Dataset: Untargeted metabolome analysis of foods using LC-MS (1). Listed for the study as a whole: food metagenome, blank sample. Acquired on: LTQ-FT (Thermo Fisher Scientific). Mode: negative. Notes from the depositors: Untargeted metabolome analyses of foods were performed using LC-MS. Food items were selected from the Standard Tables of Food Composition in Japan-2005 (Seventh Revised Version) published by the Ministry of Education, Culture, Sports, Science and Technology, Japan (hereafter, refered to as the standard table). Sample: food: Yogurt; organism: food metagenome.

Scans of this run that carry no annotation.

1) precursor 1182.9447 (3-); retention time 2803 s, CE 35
1949.1954 7
1485.1261 4
1386.4059 3
1322.4001 7
1314.0559 2
1168.4926 100
1162.5221 14
1158.5439 38
1153.8831 40
1152.6644 4
1147.8933 7
1143.8511 14
1139.1578 5
1138.4240 2
1137.8217 4
1134.0652 2
1132.6600 3
1129.1571 3

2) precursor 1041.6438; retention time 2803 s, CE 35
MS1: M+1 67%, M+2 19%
1024.6273 10
1023.6655 12
896.6151 5
895.4463 6
800.5753 7
799.5177 4
791.7643 5
782.7269 3
755.7823 2
687.5073 61
686.5317 100
679.4495 11
678.5619 21
669.5600 9
668.5775 17
573.5465 5
572.4097 15
528.5252 4
476.4787 2
469.5334 3
468.4026 7

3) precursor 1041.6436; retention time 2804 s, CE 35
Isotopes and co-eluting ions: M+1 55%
1023.5730 19
895.4669 8
851.7826 2
799.5763 4
791.6552 3
686.4824 100
678.5137 20
668.5873 17
572.4221 11
528.4366 4
468.3540 6
436.4615 3

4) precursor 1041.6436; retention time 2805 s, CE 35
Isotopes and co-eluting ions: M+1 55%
1024.5559 10
1023.6017 15
896.5414 4
895.4781 6
800.6440 4
799.5317 4
791.4955 5
782.4971 4
687.4949 46
686.5043 100
679.6382 10
678.5280 17
669.6276 7
668.5049 12
660.4081 3
589.4613 2
573.5099 5
572.4421 12
528.4982 4
476.3679 3
468.3596 6
436.2696 2

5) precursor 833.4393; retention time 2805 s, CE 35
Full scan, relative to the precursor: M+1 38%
817.5388 14
816.4463 50
772.5507 3
704.3736 3
703.3855 8
702.5338 3
659.4202 9
658.3765 2
614.5111 2
596.5609 5
595.5242 2
484.3740 18
483.3702 100
482.3788 62
479.4731 10
478.3909 9
355.3126 3

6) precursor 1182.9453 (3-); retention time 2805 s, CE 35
1485.4695 3
1386.7297 3
1322.5670 2
1168.6614 100
1163.0021 8
1162.3618 6
1158.6069 31
1156.4022 2
1153.9520 33
1152.7887 6
1149.7581 4
1147.9751 6
1143.9900 15
1139.3765 6
1137.9688 5

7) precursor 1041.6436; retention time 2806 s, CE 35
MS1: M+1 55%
1025.5674 20
1024.6230 21
896.5376 6
801.6035 3
799.9194 3
793.5513 3
792.5770 4
783.6376 3
688.6177 45
687.5298 100
686.5021 47
680.5858 10
679.5149 20
678.5931 11
670.5125 6
669.5485 14
668.5160 6
589.3550 2
574.4341 4
573.4895 6
572.5082 7
529.5178 3
528.5986 5
476.4590 4
469.5082 4
468.4065 6

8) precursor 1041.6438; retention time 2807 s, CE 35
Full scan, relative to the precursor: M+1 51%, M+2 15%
1023.6245 18
895.3856 5
799.5839 4
791.5723 3
782.5554 2
686.4624 100
678.5054 22
668.4973 15
572.4650 10
528.5023 5
468.4319 7
436.3316 3

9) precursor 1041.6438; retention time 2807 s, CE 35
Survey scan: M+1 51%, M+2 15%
1024.5814 9
1023.5427 16
896.4655 2
895.4091 6
799.5369 6
791.5641 4
782.5260 3
687.4954 30
686.4965 100
679.5524 7
678.5121 18
669.4749 6
668.4894 13
660.3895 2
573.5196 4
572.4502 10
528.4270 4
476.4178 2
468.3249 6
323.3176 2

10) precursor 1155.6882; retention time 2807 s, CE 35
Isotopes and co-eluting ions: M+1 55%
1138.6943 100
1137.7573 27
1129.9019 2
1121.7469 30
1120.7609 10
1119.6520 3
1103.6963 4
1041.6902 10
1023.5317 3
1009.6655 13
992.6802 4
931.6119 3
928.6938 6
913.6655 2
896.5902 3
800.6024 56
791.6949 3
783.5538 25
782.5579 22
766.4660 9
765.5391 2
686.5237 20
678.6020 11
668.5966 4
573.5635 3
468.3857 5

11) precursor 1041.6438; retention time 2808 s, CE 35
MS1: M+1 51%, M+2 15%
1025.5769 10
1024.6074 24
914.0114 2
897.4844 3
896.5039 8
801.6085 3
800.6327 4
792.6697 3
688.5712 22
687.5309 100
686.5337 45
680.5519 5
679.5089 18
678.5770 11
670.5332 3
669.4791 15
668.5668 8
590.5798 2
574.5374 2
573.4501 9
572.4077 6
529.4981 4
528.5069 4
469.4365 4
468.3775 5
436.4755 2

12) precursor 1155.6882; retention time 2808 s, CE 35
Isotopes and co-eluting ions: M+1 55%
1139.7712 54
1138.6908 100
1137.7759 31
1122.7615 12
1121.6212 27
1120.5220 7
1104.7717 3
1042.8193 4
1041.6874 8
1010.6746 6
1009.5298 13
993.6091 3
992.6764 4
928.6812 6
896.4969 5
801.6205 20
800.5103 51
791.6429 4
784.6240 9
783.5048 24
782.5828 16
766.5428 7
687.5338 5
686.4491 13
679.6003 3
678.5146 10
669.4903 3
573.4692 3

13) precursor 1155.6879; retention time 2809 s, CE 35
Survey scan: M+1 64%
1138.6654 100
1137.6953 27
1121.6624 29
1120.6370 8
1119.6069 3
1103.6637 4
1041.6377 9
1009.5315 13
992.4457 6
928.6403 8
913.6018 3
896.5907 3
800.5032 55
791.6326 4
783.5782 21
782.5308 17
766.7082 7
765.9466 5
686.4832 19
678.5527 12
668.5776 4
573.4438 3
468.3237 3

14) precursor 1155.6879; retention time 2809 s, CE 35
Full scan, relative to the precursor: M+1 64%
1139.7098 59
1138.6689 100
1137.6587 26
1122.6902 15
1121.6686 26
1120.7654 9
1119.9128 4
1103.7002 4
1042.6270 4
1041.6707 8
1010.5884 6
1009.6340 10
992.5129 5
928.6820 5
896.5885 4
801.6385 18
800.5151 58
791.6202 4
784.6131 6
783.5181 29
782.5706 18
766.5394 8
687.5535 6
686.4778 16
679.5568 4
678.5517 12
668.6674 4
468.4075 4

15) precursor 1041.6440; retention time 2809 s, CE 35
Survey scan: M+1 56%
1025.7117 13
1024.5824 20
897.5371 4
896.5309 8
800.5408 3
792.7175 3
791.9375 3
783.4479 4
688.6216 33
687.4869 100
686.4858 44
680.6205 6
679.5160 19
678.4808 9
670.6958 5
669.5264 17
668.6724 5
590.5049 2
574.4938 3
573.4371 8
572.5081 7
529.6167 4
528.4741 3
469.4299 5
468.3274 5

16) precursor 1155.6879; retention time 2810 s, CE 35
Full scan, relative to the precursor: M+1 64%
1140.6943 28
1139.6810 100
1138.6465 26
1123.7092 8
1122.7393 23
1121.7810 8
1120.8126 3
1104.6771 3
1042.6890 10
1011.6962 4
1010.7537 9
1010.0862 5
993.5708 5
929.7035 5
897.6449 3
802.7039 9
801.5404 36
800.5140 15
785.5885 3
784.5459 16
783.5929 17
782.5505 6
767.5403 5
766.6360 4
687.5446 9
686.4724 6
679.6414 6
678.5745 5

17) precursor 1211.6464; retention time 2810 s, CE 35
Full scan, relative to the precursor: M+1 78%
1193.6838 39
1193.0212 4
1096.5215 100
1078.6023 9
990.6211 16
982.5299 10
869.5464 5
867.5597 3
836.6023 10
721.5386 22
703.4142 2
635.5999 2
607.4966 5
477.3850 4

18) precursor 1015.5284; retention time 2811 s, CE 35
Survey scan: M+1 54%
998.5829 2
997.5273 19
985.5500 100
716.4493 3
715.4763 18
698.5132 4
638.4832 8
608.5234 5

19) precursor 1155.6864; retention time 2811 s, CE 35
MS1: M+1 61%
1138.6683 100
1137.7439 36
1121.8055 28
1120.8427 11
1119.6230 3
1103.7152 3
1041.7637 12
1009.6248 12
992.6379 6
928.6998 7
896.5693 3
800.4813 57
791.5676 2
783.5914 23
782.5288 19
766.4872 9
765.5504 4
686.5132 19
678.5600 13
668.6637 2
573.5993 2
468.3676 4

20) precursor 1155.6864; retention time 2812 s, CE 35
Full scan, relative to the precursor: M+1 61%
1139.6412 53
1138.6908 100
1137.7305 32
1122.6458 18
1121.6443 24
1120.6683 9
1103.5895 3
1042.6509 5
1041.6299 6
1010.5864 6
1009.6163 13
992.6541 3
929.6376 3
928.5835 6
896.5201 3
801.5925 17
800.5382 51
784.5187 8
783.5815 23
782.7113 21
767.6331 3
766.5372 10
687.5950 5
686.5135 14
678.5140 11
669.4767 3
573.4685 3
468.4234 3

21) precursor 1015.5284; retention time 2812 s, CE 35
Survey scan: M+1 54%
998.5206 13
997.5459 17
986.5579 59
985.5813 100
716.4338 12
715.4390 24
698.5168 5
639.5408 3
638.4319 8
608.4584 5

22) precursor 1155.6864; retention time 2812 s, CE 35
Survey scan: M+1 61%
1140.6802 30
1139.6976 100
1138.6479 25
1123.7240 10
1122.6646 28
1121.5054 8
1104.6130 4
1042.6992 8
1011.5969 3
1010.6880 12
1009.9319 3
993.6729 5
929.6805 4
802.5977 8
801.5514 36
800.5259 16
792.5881 3
785.4948 4
784.5523 18
783.5986 18
782.7762 8
767.5779 7
766.6426 4
688.4830 3
687.5215 10
686.6016 6
679.4893 6
678.5312 3

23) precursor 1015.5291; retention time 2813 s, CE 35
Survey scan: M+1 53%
998.5190 2
997.5503 18
985.6199 100
716.4111 3
715.4672 20
698.4873 5
638.4216 8
608.4346 7

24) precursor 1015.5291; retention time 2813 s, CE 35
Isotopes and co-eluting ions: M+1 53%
998.5225 14
997.5736 18
986.5771 59
985.6110 100
716.4373 13
715.4989 23
699.5548 2
698.4985 6
639.5832 3
638.5325 10
609.6191 2
608.5128 6

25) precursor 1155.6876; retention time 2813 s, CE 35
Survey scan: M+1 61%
1140.7511 30
1139.6799 100
1138.7732 39
1123.6694 7
1122.6415 24
1121.7908 10
1104.6873 3
1042.6028 10
1010.6401 11
1009.7886 5
993.6396 4
929.6743 6
897.6742 3
802.5706 8
801.5482 39
800.5238 20
792.7275 4
785.4859 3
784.5519 20
783.5659 18
782.6985 9
767.4816 6
766.5889 3
687.5353 12
686.4307 5
679.5510 8
678.6039 3
669.4981 4

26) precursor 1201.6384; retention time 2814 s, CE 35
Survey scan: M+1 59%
1184.5792 6
1183.6228 100
1166.6606 3
1159.7131 3
1141.5844 3
1028.6312 5
1010.5117 37
930.5717 10
799.5380 3

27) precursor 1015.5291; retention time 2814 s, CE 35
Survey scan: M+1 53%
999.5632 19
998.5234 17
987.5737 100
986.5593 96
718.5396 3
717.4622 17
716.4891 17
715.5513 8
700.3992 3
699.4587 5
698.4502 3
640.4449 3
639.4634 7
638.4363 5
609.5868 3
608.5399 5

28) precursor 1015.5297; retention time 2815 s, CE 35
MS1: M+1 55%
997.5328 16
985.5271 100
716.5288 3
715.4634 22
698.5020 4
638.4363 8
608.4773 5

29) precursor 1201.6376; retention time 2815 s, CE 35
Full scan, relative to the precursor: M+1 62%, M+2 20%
1184.7084 5
1183.6130 100
1166.4773 4
1159.6445 3
1141.6483 3
1028.5914 6
1010.5737 37
930.6533 11
799.6415 3

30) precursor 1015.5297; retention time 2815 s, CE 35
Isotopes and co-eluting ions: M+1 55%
998.5427 16
997.5122 17
986.5527 69
985.5759 100
716.4526 14
715.4551 24
699.5148 2
698.4794 6
639.5670 4
638.4271 12
609.5283 2
608.4893 7
